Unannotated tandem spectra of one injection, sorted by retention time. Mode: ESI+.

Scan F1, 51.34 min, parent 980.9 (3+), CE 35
1104.3 = 1000
1068.8 = 924
1103.7 = 751
1068.2 = 730
806.4 = 422
1226.1 = 407
735.4 = 368
1992.8 = 250
1018.8 = 158
736.5 = 121
1965.1 = 116
807.5 = 112
1956.5 = 100
926.2 = 88

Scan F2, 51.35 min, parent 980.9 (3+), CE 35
1104.1 = 1000
1068.6 = 976
1069.3 = 469
1104.8 = 410
1226.2 = 289
735.4 = 238
806.4 = 234
736.4 = 162
807.5 = 161
1226.9 = 159
1958.2 = 142
1019.0 = 86
1019.7 = 69
926.5 = 67

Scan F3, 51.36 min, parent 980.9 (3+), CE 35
1068.6 = 1000
1104.1 = 888
1104.9 = 399
1069.4 = 320
735.4 = 256
806.5 = 237
1226.2 = 207
807.5 = 141
1226.9 = 133
736.5 = 117
1019.1 = 109
1890.8 = 98
926.4 = 56
1980.7 = 53

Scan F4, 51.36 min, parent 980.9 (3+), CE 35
1069.8 = 1000
1105.4 = 914
1104.5 = 892
1069.0 = 854
1227.0 = 372
1984.9 = 277
1942.6 = 223
1999.1 = 196
807.4 = 184
736.4 = 177
735.4 = 177
806.4 = 173
1019.9 = 152
1977.3 = 149

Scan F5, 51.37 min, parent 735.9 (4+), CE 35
1992.5 = 1000
1957.3 = 654
1954.6 = 322
1963.5 = 293
1982.7 = 252
570.4 = 236
491.4 = 232
1958.7 = 231
712.4 = 213
1946.9 = 186
1968.0 = 164
1923.2 = 154
1969.0 = 148
571.5 = 136

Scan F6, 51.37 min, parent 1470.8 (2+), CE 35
1388.5 = 1000
1986.0 = 816
1226.0 = 619
1453.6 = 595
1988.5 = 533
1338.9 = 368
806.5 = 313
735.4 = 283
1355.7 = 245
1995.3 = 206
1696.0 = 185
1585.9 = 162
1894.9 = 161
1104.4 = 149

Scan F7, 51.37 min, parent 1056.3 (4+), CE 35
1841.5 = 1000
1909.1 = 813
1992.4 = 813
1942.2 = 608
1934.6 = 594
1994.5 = 579
1913.7 = 576
1981.3 = 559
1782.9 = 528
1933.0 = 441
1990.7 = 353
1951.4 = 343
1999.3 = 342
1993.7 = 297

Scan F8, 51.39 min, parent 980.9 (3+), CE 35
1069.0 = 1000
1104.1 = 921
1104.8 = 521
1068.4 = 428
735.4 = 259
806.4 = 254
1226.8 = 229
1966.9 = 184
1226.1 = 182
807.5 = 157
736.5 = 150
1998.6 = 96
1018.9 = 83
926.4 = 55

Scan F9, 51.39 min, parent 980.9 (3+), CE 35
1069.4 = 1000
1105.3 = 678
1104.5 = 594
1980.2 = 298
1227.0 = 235
1070.3 = 132
807.5 = 128
806.4 = 126
735.4 = 125
1019.9 = 122
736.4 = 112
1068.4 = 104
808.4 = 73
1227.8 = 68

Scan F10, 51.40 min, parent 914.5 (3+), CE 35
1990.0 = 1000
1986.7 = 928
1948.8 = 859
1951.8 = 785
1974.1 = 517
1987.7 = 464
1999.3 = 443
1997.5 = 405
1978.9 = 397
1994.6 = 347
1956.4 = 337
1923.5 = 324
1928.4 = 281
1949.5 = 279

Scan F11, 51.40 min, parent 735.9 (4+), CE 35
1997.2 = 1000
491.3 = 841
1988.4 = 741
1995.7 = 732
1967.8 = 581
570.2 = 489
1992.2 = 448
1993.9 = 407
1944.9 = 355
1982.5 = 316
1911.9 = 296
1987.6 = 285
1994.8 = 273
492.2 = 217

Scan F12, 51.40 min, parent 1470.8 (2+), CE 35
1388.5 = 1000
1225.9 = 611
1989.7 = 338
1453.9 = 322
735.4 = 316
1339.1 = 295
1453.2 = 294
806.4 = 292
1991.9 = 279
1984.4 = 259
1696.0 = 162
1103.7 = 156
1355.7 = 148
1979.7 = 130

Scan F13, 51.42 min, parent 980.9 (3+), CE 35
1105.0 = 1000
1069.0 = 599
1069.8 = 558
1227.2 = 292
1104.1 = 153
807.5 = 141
736.4 = 138
735.4 = 133
806.4 = 116
1105.9 = 91
1984.0 = 79
808.6 = 76
1990.8 = 72
927.0 = 70

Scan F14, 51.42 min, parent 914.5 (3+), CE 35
1981.0 = 1000
1992.7 = 685
1959.3 = 631
1990.1 = 630
1887.0 = 282
1995.8 = 253
1935.7 = 187
1991.2 = 183
1971.5 = 145
1998.4 = 137
1984.2 = 76
1861.3 = 62
1891.9 = 59
1953.4 = 51

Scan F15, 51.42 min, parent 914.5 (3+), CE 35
1045.1 = 1000
1057.6 = 833
843.1 = 792
865.0 = 776
653.4 = 606
1987.1 = 586
1032.5 = 520
1045.7 = 477
1984.4 = 474
1985.1 = 462
1956.3 = 371
1058.6 = 277
1033.6 = 223
970.6 = 215

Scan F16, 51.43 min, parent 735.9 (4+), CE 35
1988.7 = 1000
1996.7 = 772
1957.2 = 630
491.3 = 604
570.4 = 460
1968.4 = 360
1909.6 = 319
571.4 = 252
1934.2 = 193
1975.3 = 184
1997.8 = 178
1919.4 = 166
492.3 = 154
1018.8 = 143

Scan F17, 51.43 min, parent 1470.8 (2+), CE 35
1453.6 = 1000
1388.3 = 853
1974.2 = 643
1225.7 = 613
1389.0 = 560
1226.3 = 493
735.4 = 486
806.4 = 455
1338.7 = 452
1339.4 = 406
1914.9 = 342
1960.8 = 326
1936.6 = 321
1103.8 = 297

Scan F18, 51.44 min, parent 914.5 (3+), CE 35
1959.7 = 1000
1979.2 = 927
1952.6 = 803
1999.5 = 673
1959.1 = 555
1969.1 = 507
1943.3 = 416
1926.7 = 301
1930.8 = 293
1920.8 = 220
1957.3 = 201
1827.7 = 189
1954.4 = 174
1974.0 = 151

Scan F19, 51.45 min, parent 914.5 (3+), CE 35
1045.3 = 1000
1057.6 = 935
843.1 = 919
653.5 = 870
865.0 = 854
1032.6 = 550
1975.5 = 549
970.7 = 339
1970.5 = 316
1134.4 = 308
1058.7 = 250
1944.1 = 209
635.4 = 202
1976.3 = 199

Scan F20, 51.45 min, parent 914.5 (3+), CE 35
1930.7 = 1000
1999.0 = 658
1932.2 = 619
1956.8 = 551
1848.9 = 480
1983.8 = 434
1976.8 = 384
1989.3 = 367
1905.6 = 307
1945.2 = 302
989.0 = 280
1870.9 = 274
1992.0 = 232
1862.7 = 229

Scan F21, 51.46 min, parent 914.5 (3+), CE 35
1045.3 = 1000
843.1 = 897
865.0 = 756
653.4 = 710
1057.6 = 643
1949.9 = 527
1032.6 = 472
1058.6 = 344
1925.3 = 297
1940.3 = 296
1134.7 = 284
1134.1 = 242
1988.4 = 234
1996.8 = 230

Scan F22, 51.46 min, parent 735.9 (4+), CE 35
1955.6 = 1000
1923.4 = 355
1916.8 = 343
1995.5 = 192
1938.6 = 169
1985.0 = 157
1957.4 = 130
727.8 = 125
1988.5 = 120
1987.2 = 95
712.4 = 91
1876.9 = 87
492.5 = 76
1817.2 = 72

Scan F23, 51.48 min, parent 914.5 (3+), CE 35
1045.2 = 1000
843.0 = 932
653.5 = 860
1057.6 = 777
864.9 = 739
1962.7 = 669
1032.6 = 547
1997.8 = 418
970.6 = 368
1134.2 = 223
1058.4 = 217
1835.3 = 214
1987.9 = 182
1996.2 = 169

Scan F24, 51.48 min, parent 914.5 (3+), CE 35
1985.2 = 1000
1963.7 = 589
1987.3 = 285
1977.4 = 231
1988.2 = 223
1975.0 = 198
1993.5 = 177
1856.9 = 175
1928.5 = 125
1935.6 = 86
1741.1 = 63
1975.6 = 50
1968.3 = 48
1769.1 = 41

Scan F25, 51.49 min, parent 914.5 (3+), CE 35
1045.3 = 1000
843.1 = 949
1970.7 = 850
653.4 = 743
1057.6 = 673
865.0 = 572
1032.6 = 500
970.7 = 367
1134.4 = 340
1948.1 = 301
1967.9 = 290
1058.5 = 285
1978.5 = 267
1033.6 = 168

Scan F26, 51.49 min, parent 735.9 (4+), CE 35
1996.7 = 1000
1905.8 = 240
1945.4 = 227
1925.9 = 216
1991.6 = 214
1870.3 = 195
1986.8 = 184
1996.1 = 169
1984.8 = 134
925.9 = 118
1987.6 = 109
1990.1 = 103
1960.2 = 95
1957.0 = 94

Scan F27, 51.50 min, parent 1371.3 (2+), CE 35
1951.0 = 1000
1927.9 = 234
1916.4 = 181
1995.9 = 107
1982.3 = 100
1948.5 = 86
1941.1 = 69
1945.2 = 68
1998.0 = 66
1954.1 = 63
1910.8 = 61
1851.5 = 57
1961.5 = 57
1684.8 = 44

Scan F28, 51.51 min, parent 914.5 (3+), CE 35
1986.3 = 1000
1991.5 = 813
1984.7 = 247
1879.2 = 213
1980.0 = 200
1993.0 = 179
1973.7 = 177
1978.7 = 162
1957.6 = 148
1901.3 = 128
1961.3 = 126
1977.7 = 120
1950.3 = 112
1931.0 = 110

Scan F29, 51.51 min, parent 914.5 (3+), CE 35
1045.3 = 1000
1983.3 = 808
865.0 = 801
653.3 = 800
1057.6 = 705
843.0 = 517
1032.7 = 422
843.6 = 372
1058.6 = 313
970.8 = 290
1134.5 = 237
834.3 = 178
654.5 = 175
1033.7 = 160

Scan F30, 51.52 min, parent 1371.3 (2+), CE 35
1980.8 = 1000
1993.4 = 846
1992.4 = 269
1986.4 = 214
1978.1 = 156
1990.0 = 154
1965.2 = 105
1949.8 = 97
1890.2 = 66
1944.5 = 64
1983.3 = 61
1996.5 = 53
1981.5 = 46
1804.7 = 40

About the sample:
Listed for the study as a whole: food metagenome, blank sample
Mass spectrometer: LTQ-FT (Thermo Fisher Scientific)
Run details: food: Cheese (Parmesan); organism: food metagenome
Project: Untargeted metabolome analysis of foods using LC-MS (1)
